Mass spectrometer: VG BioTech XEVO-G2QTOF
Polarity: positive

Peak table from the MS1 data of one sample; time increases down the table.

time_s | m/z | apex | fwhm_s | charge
659 | 187.128 | 3.6e2 | 6 | -
659 | 459.323 | 2.3e2 | 6 | -
659 | 235.173 | 2.2e2 | 8 | -
659 | 679.434 | 2.2e2 | 13 | -
659 | 110.019 | 2.0e2 | 8 | -
659 | 195.121 | 2.0e2 | 9 | -
659 | 309.228 | 1.8e2 | 10 | -
659 | 158.154 | 1.5e2 | 15 | -
659 | 83.085 | 1.4e2 | 9 | -
660 | 394.355 | 3.8e2 | 11 | -
660 | 549.169 | 3.1e2 | 7 | -
660 | 333.302 | 2.9e2 | 7 | -
660 | 365.172 | 1.9e2 | 4 | -
660 | 746.575 | 1.6e2 | 5 | -
660 | 111.116 | 1.4e2 | 10 | -
660 | 634.452 | 1.4e2 | 6 | -
660 | 268.083 | 3.7e2 | 16 | -
660 | 251.186 | 2.7e2 | 7 | -
660 | 282.260 | 2.1e2 | 7 | -
660 | 100.076 | 1.7e2 | 10 | -
660 | 565.151 | 1.6e2 | 14 | -
660 | 345.245 | 1.4e2 | 7 | -
661 | 279.231 | 4.3e2 | 15 | -
661 | 635.422 | 3.4e2 | 8 | -
661 | 237.217 | 2.0e2 | 7 | -
661 | 711.378 | 1.9e2 | 10 | -
661 | 373.258 | 1.8e2 | 8 | -
661 | 371.266 | 1.7e2 | 5 | -
661 | 763.253 | 1.6e2 | 5 | -
661 | 121.066 | 1.6e2 | 7 | -
661 | 779.247 | 1.3e2 | 6 | -
663 | 335.196 | 1.3e2 | 11 | -
664 | 224.165 | 3.0e2 | 6 | -
664 | 563.191 | 2.6e2 | 5 | -
664 | 354.340 | 2.0e2 | 7 | -
665 | 391.286 | 4.3e2 | 15 | -
665 | 187.124 | 3.2e2 | 9 | -
665 | 591.410 | 3.2e2 | 8 | -
665 | 595.275 | 2.3e2 | 8 | -
665 | 235.135 | 2.1e2 | 25 | -
665 | 315.256 | 1.5e2 | 7 | -
665 | 281.294 | 1.3e2 | 4 | -
666 | 271.279 | 3.7e2 | 4 | -
666 | 347.183 | 2.3e2 | 3 | -
666 | 326.380 | 1.8e2 | 5 | -
666 | 618.427 | 1.4e2 | 11 | -
666 | 293.202 | 1.3e2 | 7 | -
666 | 279.092 | 2.4e2 | 5 | -
667 | 591.392 | 2.6e2 | 4 | -
667 | 634.428 | 1.3e2 | 5 | -
667 | 170.090 | 1.2e2 | 7 | -
668 | 242.285 | 3.0e2 | 9 | -
668 | 195.123 | 2.3e2 | 10 | -
668 | 620.268 | 2.2e2 | 6 | -
668 | 635.409 | 1.9e2 | 8 | -
668 | 679.442 | 1.6e2 | 13 | -
668 | 145.986 | 1.4e2 | 10 | -
668 | 251.181 | 3.0e2 | 16 | -
668 | 284.295 | 2.9e2 | 7 | -
669 | 565.157 | 2.5e2 | 8 | -
669 | 151.096 | 2.5e2 | 11 | -
669 | 184.983 | 2.4e2 | 10 | -
669 | 112.087 | 2.2e2 | 5 | -
669 | 102.075 | 2.1e2 | 15 | -
669 | 658.508 | 1.6e2 | 9 | -
669 | 100.073 | 1.3e2 | 7 | -
669 | 235.181 | 4.4e2 | 5 | -
669 | 79.022 | 3.6e2 | 13 | -
669 | 611.326 | 2.1e2 | 5 | -
669 | 351.198 | 1.8e2 | 4 | -
669 | 415.280 | 1.5e2 | 4 | -
670 | 182.189 | 2.6e2 | 11 | -
670 | 295.224 | 2.3e2 | 8 | -
672 | 142.098 | 4.7e2 | 13 | -
672 | 649.431 | 3.4e2 | 6 | -
672 | 289.142 | 2.9e2 | 10 | -
672 | 284.335 | 2.6e2 | 9 | -
672 | 628.505 | 2.1e2 | 6 | -
672 | 347.178 | 1.9e2 | 4 | -
672 | 184.987 | 1.8e2 | 8 | -
672 | 103.956 | 1.7e2 | 13 | -
672 | 111.092 | 1.7e2 | 18 | -
672 | 106.905 | 1.3e2 | 6 | -
673 | 349.179 | 2.2e2 | 8 | -
673 | 130.122 | 1.8e2 | 6 | -
673 | 737.502 | 1.6e2 | 9 | -
673 | 59.061 | 1.3e2 | 4 | -
673 | 561.381 | 3.3e2 | 2 | -
673 | 279.232 | 2.6e2 | 3 | -
673 | 186.983 | 1.6e2 | 7 | -
673 | 268.078 | 1.5e2 | 6 | -
673 | 614.499 | 1.4e2 | 4 | -
673 | 392.287 | 1.3e2 | 3 | -
674 | 236.144 | 4.6e2 | 16 | -
674 | 240.159 | 3.9e2 | 14 | -
674 | 343.235 | 2.3e2 | 3 | -
674 | 626.648 | 1.6e2 | 7 | -
674 | 336.052 | 1.6e2 | 14 | -
674 | 182.194 | 2.2e2 | 5 | -
674 | 195.126 | 2.1e2 | 4 | -
674 | 429.296 | 2.1e2 | 4 | -
674 | 191.959 | 2.1e2 | 19 | -
674 | 591.386 | 2.0e2 | 8 | -
674 | 282.219 | 1.7e2 | 8 | -
674 | 170.103 | 1.4e2 | 7 | -
675 | 279.093 | 3.5e2 | 8 | -
675 | 391.343 | 2.1e2 | 5 | -
675 | 234.963 | 1.8e2 | 4 | -
675 | 767.494 | 2.2e2 | 7 | -
675 | 452.390 | 1.6e2 | 6 | -
675 | 723.467 | 1.4e2 | 24 | -
675 | 145.984 | 1.4e2 | 13 | -
676 | 693.445 | 1.8e2 | 4 | -
676 | 365.168 | 1.5e2 | 4 | -
676 | 566.147 | 1.3e2 | 2 | -
676 | 236.143 | 3.9e2 | 22 | -
676 | 561.362 | 1.9e2 | 6 | -
676 | 279.228 | 1.7e2 | 6 | -
676 | 496.430 | 1.5e2 | 5 | -
676 | 928.255 | 1.3e2 | 7 | -
677 | 187.127 | 2.5e2 | 8 | -
677 | 242.278 | 2.1e2 | 4 | -
677 | 693.461 | 1.9e2 | 8 | -
677 | 605.417 | 1.8e2 | 4 | -
677 | 351.205 | 1.3e2 | 7 | -
677 | 503.327 | 2.1e2 | 7 | -
677 | 561.370 | 1.8e2 | 7 | -
677 | 103.131 | 1.8e2 | 4 | -
677 | 88.076 | 1.5e2 | 16 | -
678 | 354.407 | 4.9e2 | 7 | -
678 | 293.206 | 2.0e2 | 6 | -
678 | 679.439 | 1.3e2 | 8 | -
680 | 281.256 | 1.6e2 | 8 | -
680 | 142.121 | 1.3e2 | 7 | -
680 | 234.964 | 3.4e2 | 14 | -
680 | 367.188 | 2.7e2 | 7 | -
681 | 224.164 | 3.2e2 | 9 | -
681 | 242.287 | 2.8e2 | 3 | -
681 | 251.183 | 2.2e2 | 2 | -
681 | 399.182 | 1.8e2 | 5 | -
681 | 184.984 | 1.5e2 | 16 | -
681 | 345.035 | 1.3e2 | 2 | -
681 | 233.077 | 2.4e2 | 6 | -
681 | 337.213 | 1.6e2 | 5 | -
681 | 427.159 | 1.4e2 | 5 | -
682 | 509.225 | 2.0e2 | 2 | -
682 | 567.166 | 1.4e2 | 10 | -
682 | 415.282 | 1.3e2 | 4 | -
682 | 240.160 | 3.6e2 | 6 | -
682 | 349.171 | 3.2e2 | 8 | -
682 | 525.233 | 3.2e2 | 1 | 1
682 | 566.147 | 1.9e2 | 5 | -
682 | 284.334 | 1.9e2 | 11 | -
682 | 331.152 | 1.8e2 | 3 | -
682 | 115.089 | 1.6e2 | 4 | -
683 | 289.147 | 4.7e2 | 6 | -
683 | 399.194 | 2.6e2 | 4 | -
683 | 277.106 | 2.2e2 | 12 | -
683 | 142.101 | 1.8e2 | 8 | -
684 | 399.201 | 2.4e2 | 6 | -
684 | 565.172 | 1.7e2 | 7 | -
685 | 381.169 | 3.3e2 | 8 | -
685 | 365.177 | 3.3e2 | 11 | -
685 | 207.160 | 2.9e2 | 5 | -
685 | 240.158 | 2.2e2 | 3 | -
685 | 379.156 | 2.0e2 | 3 | -
685 | 279.096 | 2.0e2 | 2 | -
685 | 351.182 | 1.9e2 | 5 | -
685 | 566.158 | 1.8e2 | 10 | -
685 | 855.552 | 1.2e2 | 9 | -
685 | 130.161 | 4.7e2 | 12 | -
685 | 531.407 | 2.1e2 | 6 | -
685 | 187.132 | 1.6e2 | 3 | -
685 | 321.134 | 1.5e2 | 12 | -
685 | 606.281 | 1.4e2 | 3 | -
686 | 289.136 | 4.6e2 | 4 | -
686 | 136.024 | 3.4e2 | 8 | -
686 | 353.204 | 2.3e2 | 11 | -
686 | 130.123 | 1.6e2 | 9 | -
686 | 60.044 | 1.5e2 | 6 | -
686 | 399.287 | 1.3e2 | 5 | -
686 | 367.185 | 4.3e2 | 9 | -
686 | 236.962 | 3.3e2 | 10 | -
686 | 189.963 | 2.4e2 | 5 | -
687 | 367.194 | 3.3e2 | 11 | -
687 | 349.182 | 3.3e2 | 6 | -
687 | 347.176 | 2.4e2 | 11 | -
687 | 569.360 | 2.1e2 | 5 | -
687 | 509.226 | 2.0e2 | 8 | -
687 | 112.019 | 1.5e2 | 4 | -
687 | 275.131 | 1.5e2 | 5 | -
688 | 242.284 | 3.7e2 | 6 | -
688 | 383.181 | 1.6e2 | 7 | -
688 | 589.402 | 1.5e2 | 8 | -
688 | 337.219 | 1.3e2 | 10 | -
689 | 86.079 | 2.0e2 | 19 | -
689 | 231.098 | 1.9e2 | 18 | -
689 | 409.164 | 1.3e2 | 11 | -
689 | 279.092 | 2.3e2 | 6 | -
689 | 142.094 | 1.9e2 | 7 | -
689 | 102.072 | 1.3e2 | 2 | -
689 | 100.077 | 1.3e2 | 8 | -
690 | 284.298 | 4.4e2 | 6 | -
690 | 282.293 | 2.3e2 | 3 | -
690 | 235.137 | 1.6e2 | 6 | -
690 | 121.064 | 1.3e2 | 6 | -
691 | 547.370 | 2.1e2 | 10 | -
691 | 319.300 | 1.4e2 | 3 | -
691 | 832.618 | 3.0e2 | 3 | -
691 | 436.338 | 2.5e2 | 7 | -
691 | 399.194 | 2.2e2 | 9 | -
691 | 114.090 | 1.5e2 | 16 | -
692 | 281.289 | 3.1e2 | 5 | -
692 | 409.279 | 2.9e2 | 4 | -
692 | 351.194 | 2.3e2 | 19 | -
692 | 371.315 | 2.0e2 | 6 | -
693 | 941.621 | 4.4e2 | 13 | 1
693 | 254.148 | 2.3e2 | 9 | -
693 | 788.596 | 2.3e2 | 7 | 1
693 | 490.291 | 2.0e2 | 9 | -
693 | 242.278 | 1.8e2 | 10 | -
693 | 833.641 | 1.5e2 | 9 | -
694 | 898.608 | 4.9e2 | 6 | -
694 | 723.475 | 2.1e2 | 12 | -
696 | 207.157 | 4.2e2 | 8 | -
696 | 635.428 | 3.8e2 | 8 | -
696 | 565.149 | 3.1e2 | 6 | -
696 | 855.589 | 3.1e2 | 6 | -
696 | 552.486 | 2.7e2 | 11 | -
696 | 613.512 | 2.6e2 | 7 | -
696 | 768.506 | 1.9e2 | 8 | -
696 | 701.567 | 1.8e2 | 8 | -
696 | 468.273 | 1.8e2 | 7 | -
696 | 103.130 | 1.5e2 | 9 | -
696 | 307.160 | 1.4e2 | 9 | -
696 | 339.345 | 1.4e2 | 5 | -
697 | 524.459 | 4.4e2 | 5 | -
697 | 744.579 | 3.7e2 | 8 | -
697 | 899.592 | 2.7e2 | 11 | -
697 | 367.181 | 1.8e2 | 7 | -
697 | 345.038 | 1.7e2 | 16 | -
698 | 591.412 | 2.7e2 | 12 | -
698 | 459.312 | 1.9e2 | 8 | -
698 | 745.591 | 1.8e2 | 8 | -
698 | 436.403 | 1.7e2 | 6 | -
698 | 503.355 | 1.6e2 | 8 | -
698 | 331.157 | 1.3e2 | 11 | -
699 | 568.489 | 3.2e2 | 4 | -
699 | 337.209 | 2.1e2 | 7 | -
699 | 279.088 | 2.1e2 | 6 | -
699 | 679.445 | 1.8e2 | 11 | -
699 | 182.195 | 1.5e2 | 5 | -
700 | 811.522 | 2.5e2 | 10 | -
700 | 832.645 | 2.4e2 | 12 | -
700 | 142.122 | 1.9e2 | 17 | -
700 | 546.390 | 2.7e2 | 3 | -
700 | 79.021 | 2.2e2 | 16 | -
700 | 122.925 | 1.8e2 | 4 | -
701 | 612.512 | 3.3e2 | 4 | -
701 | 367.184 | 2.9e2 | 6 | -
701 | 275.128 | 2.8e2 | 3 | -
702 | 457.340 | 2.9e2 | 4 | -
702 | 182.188 | 2.6e2 | 9 | -
702 | 351.194 | 4.3e2 | 4 | -
702 | 240.157 | 3.2e2 | 6 | -
702 | 700.542 | 1.5e2 | 10 | -
702 | 142.125 | 1.4e2 | 5 | -
702 | 347.193 | 1.3e2 | 6 | -
704 | 104.109 | 3.9e2 | 5 | -
704 | 381.162 | 2.9e2 | 9 | -
704 | 721.459 | 1.9e2 | 5 | -
704 | 509.235 | 1.7e2 | 12 | -
704 | 136.020 | 1.7e2 | 7 | -
704 | 546.382 | 1.7e2 | 4 | -
704 | 701.407 | 1.6e2 | 4 | -
704 | 409.155 | 1.5e2 | 5 | -
705 | 897.604 | 4.2e2 | 1 | -
705 | 353.208 | 3.1e2 | 2 | -
705 | 337.214 | 2.3e2 | 9 | -
705 | 420.319 | 2.3e2 | 7 | -
705 | 422.308 | 2.1e2 | 12 | -
705 | 413.182 | 1.7e2 | 4 | -
705 | 345.031 | 1.5e2 | 5 | -
705 | 191.962 | 1.5e2 | 5 | -
705 | 731.131 | 1.4e2 | 7 | -
705 | 377.140 | 1.2e2 | 7 | -
705 | 254.151 | 4.5e2 | 4 | -
705 | 545.380 | 2.9e2 | 5 | -
705 | 457.327 | 2.1e2 | 2 | -
705 | 187.128 | 2.0e2 | 5 | -
705 | 242.292 | 1.8e2 | 12 | -
705 | 591.397 | 1.4e2 | 6 | -
705 | 369.214 | 1.4e2 | 7 | -
705 | 111.022 | 1.2e2 | 4 | -
706 | 633.429 | 3.8e2 | 3 | -
706 | 154.145 | 1.5e2 | 5 | -
706 | 151.097 | 1.4e2 | 3 | -
706 | 368.188 | 1.3e2 | 9 | -
706 | 525.230 | 1.3e2 | 3 | -
706 | 721.500 | 4.5e2 | 2 | 1
706 | 897.584 | 2.4e2 | 2 | -
706 | 251.190 | 2.3e2 | 7 | -
707 | 637.426 | 4.5e2 | 5 | -
707 | 347.183 | 2.9e2 | 5 | -
707 | 233.079 | 2.7e2 | 15 | -
707 | 231.102 | 2.3e2 | 4 | -
707 | 103.133 | 2.0e2 | 4 | -
707 | 352.198 | 1.5e2 | 3 | -
707 | 355.421 | 1.4e2 | 3 | -
707 | 679.459 | 1.8e2 | 3 | -
707 | 566.150 | 1.7e2 | 2 | -
707 | 129.064 | 1.7e2 | 12 | -
707 | 379.151 | 1.7e2 | 6 | -
707 | 170.096 | 3.7e2 | 18 | -
707 | 121.064 | 2.7e2 | 4 | -
707 | 187.124 | 2.3e2 | 4 | -
707 | 224.165 | 2.1e2 | 9 | -
708 | 351.196 | 3.6e2 | 11 | -
708 | 142.100 | 2.1e2 | 2 | -
708 | 457.262 | 2.0e2 | 6 | -
708 | 413.298 | 1.7e2 | 3 | -
708 | 509.326 | 1.4e2 | 4 | -
708 | 399.190 | 2.6e2 | 9 | -
708 | 321.126 | 1.3e2 | 9 | -
709 | 429.242 | 3.3e2 | 4 | -
709 | 284.334 | 2.5e2 | 2 | -
709 | 383.178 | 1.8e2 | 3 | -
709 | 128.105 | 1.8e2 | 12 | -
709 | 141.137 | 1.3e2 | 6 | -
709 | 471.287 | 1.3e2 | 4 | -
709 | 353.206 | 4.0e2 | 4 | -
709 | 415.190 | 2.1e2 | 3 | -
709 | 391.287 | 1.6e2 | 8 | -
709 | 638.399 | 1.6e2 | 5 | -
710 | 102.090 | 1.9e2 | 5 | -
710 | 399.176 | 1.8e2 | 6 | -
710 | 207.161 | 2.9e2 | 5 | -
710 | 122.924 | 2.2e2 | 7 | -
710 | 102.076 | 1.3e2 | 8 | -
710 | 59.061 | 1.3e2 | 6 | -
711 | 136.019 | 1.4e2 | 8 | -
711 | 336.049 | 1.2e2 | 4 | -
713 | 429.236 | 3.2e2 | 8 | -
713 | 337.209 | 2.3e2 | 5 | -
713 | 187.129 | 1.9e2 | 4 | -
713 | 242.283 | 2.2e2 | 5 | -
713 | 247.116 | 1.9e2 | 2 | -
713 | 189.960 | 1.9e2 | 9 | -
714 | 349.172 | 4.3e2 | 5 | -
714 | 129.068 | 1.7e2 | 5 | -
714 | 116.107 | 1.6e2 | 3 | -
715 | 321.322 | 2.7e2 | 3 | -
715 | 351.181 | 2.0e2 | 3 | -
715 | 799.165 | 1.6e2 | 7 | -
715 | 809.540 | 1.4e2 | 2 | -
715 | 433.324 | 1.3e2 | 7 | -
715 | 731.140 | 1.6e2 | 8 | -
715 | 246.115 | 1.6e2 | 14 | -
715 | 303.305 | 1.4e2 | 2 | -
715 | 158.154 | 1.3e2 | 13 | -
716 | 232.806 | 1.3e2 | 9 | -
716 | 365.177 | 3.7e2 | 13 | -
716 | 279.096 | 3.0e2 | 8 | -
716 | 142.095 | 2.3e2 | 9 | -
716 | 335.206 | 2.0e2 | 5 | -
716 | 251.186 | 1.9e2 | 11 | -
716 | 375.213 | 1.6e2 | 12 | -
716 | 247.109 | 1.3e2 | 3 | -
716 | 797.158 | 1.3e2 | 6 | -
717 | 367.182 | 4.0e2 | 3 | -
717 | 565.139 | 2.5e2 | 7 | -
717 | 115.086 | 1.4e2 | 3 | -
717 | 422.297 | 1.3e2 | 4 | -
717 | 525.236 | 1.2e2 | 5 | -
717 | 234.969 | 2.4e2 | 7 | -
717 | 677.471 | 1.3e2 | 7 | -
718 | 246.120 | 1.8e2 | 7 | -
718 | 240.160 | 1.6e2 | 9 | -
718 | 312.326 | 1.5e2 | 2 | -
718 | 100.076 | 1.4e2 | 9 | -
718 | 548.328 | 1.2e2 | 4 | -
718 | 838.561 | 3.8e2 | 5 | -
718 | 969.661 | 2.3e2 | 8 | -
718 | 970.648 | 2.1e2 | 8 | -
718 | 721.498 | 1.7e2 | 6 | -
719 | 284.332 | 2.2e2 | 16 | -
721 | 794.552 | 4.8e2 | 9 | 1
721 | 882.620 | 2.0e2 | 6 | -
721 | 251.189 | 1.5e2 | 4 | -
721 | 618.445 | 2.6e2 | 4 | -
721 | 399.205 | 2.3e2 | 8 | -
721 | 154.141 | 1.3e2 | 6 | -
722 | 171.147 | 4.6e2 | 7 | -
722 | 573.419 | 3.7e2 | 9 | -
722 | 353.209 | 3.3e2 | 7 | -
722 | 772.615 | 3.1e2 | 5 | -
722 | 234.964 | 3.0e2 | 15 | -
722 | 231.098 | 2.9e2 | 2 | -
722 | 640.527 | 2.5e2 | 3 | -
722 | 102.073 | 2.0e2 | 16 | -
